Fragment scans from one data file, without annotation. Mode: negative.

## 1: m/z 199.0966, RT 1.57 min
139.0751:999 137.0958:261 59.0125:163 65.0383:140 119.0852:52 71.0489:33 69.0332:24 135.0799:21

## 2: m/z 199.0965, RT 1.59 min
139.0751:999 137.0959:270 59.0125:194 65.0383:162 119.0853:58 71.0489:31 181.0862:22

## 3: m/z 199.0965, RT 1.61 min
59.0125:999 65.0383:686 139.0752:683 137.0960:142 119.0852:136 71.0488:87 57.0333:78 135.0798:66 67.0540:65 121.0645:64 67.0176:53 69.0332:46 95.0850:44 83.0484:37 107.0486:26

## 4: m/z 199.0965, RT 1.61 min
139.0751:999 137.0959:251 59.0125:188 65.0383:146 119.0853:45 71.0489:24

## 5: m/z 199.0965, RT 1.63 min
59.0126:999 139.0752:793 65.0384:721 119.0854:161 137.0958:147 57.0334:81 135.0806:69 69.0334:64 121.0646:62 71.0489:60 67.0540:54 95.0851:50 83.0486:29 67.0176:27 107.0486:21

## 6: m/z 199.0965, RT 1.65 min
59.0125:999 65.0383:910 139.0752:862 137.0961:176 119.0856:155 71.0487:111 69.0332:93 135.0802:91 57.0335:88 114.9503:81 121.0642:70 67.0540:58 67.0177:33 142.9455:23 83.0490:22 61.9869:22

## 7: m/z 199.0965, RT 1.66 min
139.0751:999 137.0959:346 59.0125:89 65.0383:84 181.0860:37 119.0852:31 71.0489:26 199.0966:21

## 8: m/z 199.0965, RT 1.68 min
139.0750:999 59.0125:974 65.0383:819 114.9502:222 137.0957:171 119.0850:151 69.0332:67 71.0487:62 121.0636:54 67.0540:49 142.9453:42 83.0486:42 57.0332:38 98.9553:37 135.0809:35 159.9984:32 152.1278:32 83.0321:28

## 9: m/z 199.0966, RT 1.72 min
139.0751:999 137.0959:330 65.0383:81 59.0125:79 119.0853:29 199.0970:29 181.0862:27 142.9455:20

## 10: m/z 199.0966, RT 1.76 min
139.0752:999 137.0959:350 59.0125:97 65.0384:80 142.9448:60 98.9551:33

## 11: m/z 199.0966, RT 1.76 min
139.0752:999 137.0957:265 59.0124:185 65.0384:163 142.9448:73 114.9500:41 119.0849:39 98.9547:26 69.0326:24 71.0487:24 166.0703:21

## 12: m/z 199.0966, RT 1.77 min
139.0751:999 137.0958:341 65.0385:87 59.0126:76 142.9454:44 199.0965:25 98.9552:24 119.0854:22 114.9505:21

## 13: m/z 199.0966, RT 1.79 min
139.0751:999 137.0958:299 59.0124:143 65.0383:110 142.9454:70 98.9550:43 114.9500:39 61.9871:25 119.0852:24 110.9416:23

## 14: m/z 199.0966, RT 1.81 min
139.0752:999 137.0959:393 142.9448:73 59.0125:67 65.0383:39 199.0964:34 98.9551:23

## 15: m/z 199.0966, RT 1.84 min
139.0751:999 137.0961:265 142.9453:203 65.0384:138 98.9554:129 59.0126:74 114.9501:58

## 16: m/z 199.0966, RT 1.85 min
139.0752:999 137.0959:432 59.0124:110 142.9449:66 199.0958:60 98.9549:51 154.9460:45 65.0382:38 110.9417:38 114.9498:38 110.0832:31 125.0951:29 121.1052:28

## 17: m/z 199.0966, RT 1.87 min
139.0752:999 137.0957:266 142.9452:201 98.9551:170 114.9496:98 59.0126:77

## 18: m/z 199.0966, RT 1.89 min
114.9500:999 142.9452:347 98.9552:220 61.9869:188 119.8483:187 76.0305:158 59.0124:149 76.0254:142

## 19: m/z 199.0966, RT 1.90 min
139.0752:999 142.9449:536 137.0959:249 114.9502:203 65.0382:159 164.8351:155 98.9552:154 92.0204:115 57.9768:112 55.9927:108

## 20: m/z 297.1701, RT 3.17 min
99.7853:999 93.5176:992 61.9539:972 92.6491:949 103.4074:939 97.9414:914 82.6020:894 60.2449:885 106.7195:868 295.4375:862

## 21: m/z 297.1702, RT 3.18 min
268.2178:999 95.9731:904 69.3042:859

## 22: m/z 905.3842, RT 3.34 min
95.9509:999 79.9559:463 96.9588:206 612.5898:138 644.1852:134 286.9922:132

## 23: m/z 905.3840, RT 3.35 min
729.3545:999 144.1443:139 373.8153:138 398.9417:119 381.2209:109

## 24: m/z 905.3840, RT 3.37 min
95.9509:999 79.9560:440 235.0634:141 96.9586:136 333.7439:95 82.9433:80 364.2575:79 85.0283:74

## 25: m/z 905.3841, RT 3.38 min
567.2972:999 729.3439:227 847.3867:167 161.0004:159 285.0603:154 119.9516:146

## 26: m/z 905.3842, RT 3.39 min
95.9508:999 79.9558:321 96.9584:191 398.4577:95 580.3870:94 654.5672:85

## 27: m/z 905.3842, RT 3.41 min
567.2966:999 729.3447:656 222.1075:223 778.9053:210 853.6326:173 171.9677:172

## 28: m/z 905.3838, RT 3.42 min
729.3529:999 304.3051:150 304.2690:150 567.3013:125 297.0877:104 433.7306:98 170.8403:91 68.9044:87

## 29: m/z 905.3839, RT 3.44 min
729.3526:999 304.2908:256 773.5816:180 317.2023:173 143.0349:149 249.8533:139

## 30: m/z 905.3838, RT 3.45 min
567.2956:999 729.3413:711 135.8610:496 699.2003:474 85.0276:468 64.9889:425

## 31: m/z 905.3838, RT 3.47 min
95.9507:999 523.3110:205 221.3664:194 85.0282:190 93.2135:170 128.5947:160 136.5115:156 65.3778:146 90.8553:141

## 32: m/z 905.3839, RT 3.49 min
95.9506:999 79.9561:277 206.2423:236 344.6761:235 112.1403:230 148.1007:225

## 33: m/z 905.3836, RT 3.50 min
567.2974:999 499.2333:663 700.0499:581 858.5278:573 161.9155:525 404.1949:523 251.1214:507 144.9288:500 78.9017:491 78.9365:490

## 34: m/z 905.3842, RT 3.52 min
95.9509:999 79.9559:376 113.1291:234 219.1607:231 539.5627:223 412.3709:221 497.3835:215 530.0114:205

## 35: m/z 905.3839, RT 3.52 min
800.4998:999 129.1664:939 473.7323:872 295.2900:861 198.2557:822

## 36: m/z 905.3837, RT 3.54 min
95.9507:999 415.4799:240 557.3707:240 225.1373:229

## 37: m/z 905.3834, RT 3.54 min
729.3539:999 304.2801:499 314.2289:297 287.9923:280 102.9235:223 93.1192:220

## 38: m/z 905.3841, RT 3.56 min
95.9505:999 791.0023:292 274.3383:260 446.8112:257 540.9321:234 177.2001:230

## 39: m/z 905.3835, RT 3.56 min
304.2907:999 729.3482:720 396.4232:345 649.3511:335 655.1053:327 92.8728:307 117.8991:270

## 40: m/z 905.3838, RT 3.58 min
729.3431:999 330.8340:868 446.8906:702 747.2846:660 420.8430:614 453.4947:613

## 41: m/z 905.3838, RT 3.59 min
95.9505:999 79.9557:940 547.4850:699 255.2784:559 78.0459:548

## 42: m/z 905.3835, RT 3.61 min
95.9505:999 79.0613:514 291.2732:492 468.9633:475 182.0958:473 533.8415:467

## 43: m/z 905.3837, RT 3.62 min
221.3684:999 567.3032:832 146.3521:646 862.3535:637 88.6635:595 244.9020:580 69.8594:500

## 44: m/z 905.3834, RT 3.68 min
729.3488:999 240.8294:523 802.3602:498 743.4969:497 553.0634:496 645.2103:457

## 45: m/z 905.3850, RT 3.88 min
729.3585:999 304.2750:938 70.9734:811 319.1157:792 732.0108:716 232.8566:705 527.9758:699

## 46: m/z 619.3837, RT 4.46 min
619.3806:999 497.0912:365 210.9768:292 379.8379:280 279.0893:267 384.1463:253 303.1828:248 387.6530:243

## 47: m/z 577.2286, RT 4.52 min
175.9582:999 160.9764:974 58.0225:946 120.0915:922

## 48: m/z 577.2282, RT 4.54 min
479.9564:999 115.1230:965 292.0928:945 497.7139:879

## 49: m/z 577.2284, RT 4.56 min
215.1107:999 215.1411:227 304.2836:181 113.9081:146 209.8880:134 212.0046:129 127.0386:117

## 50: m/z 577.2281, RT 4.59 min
312.1362:999 163.7967:973 83.0491:968 520.8682:933 62.0351:721

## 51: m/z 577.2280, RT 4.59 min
215.1109:999 304.2885:187 127.0389:164 137.0605:127 83.0487:111 437.9084:101 259.7188:99 137.8342:94 64.0074:94 69.9254:93
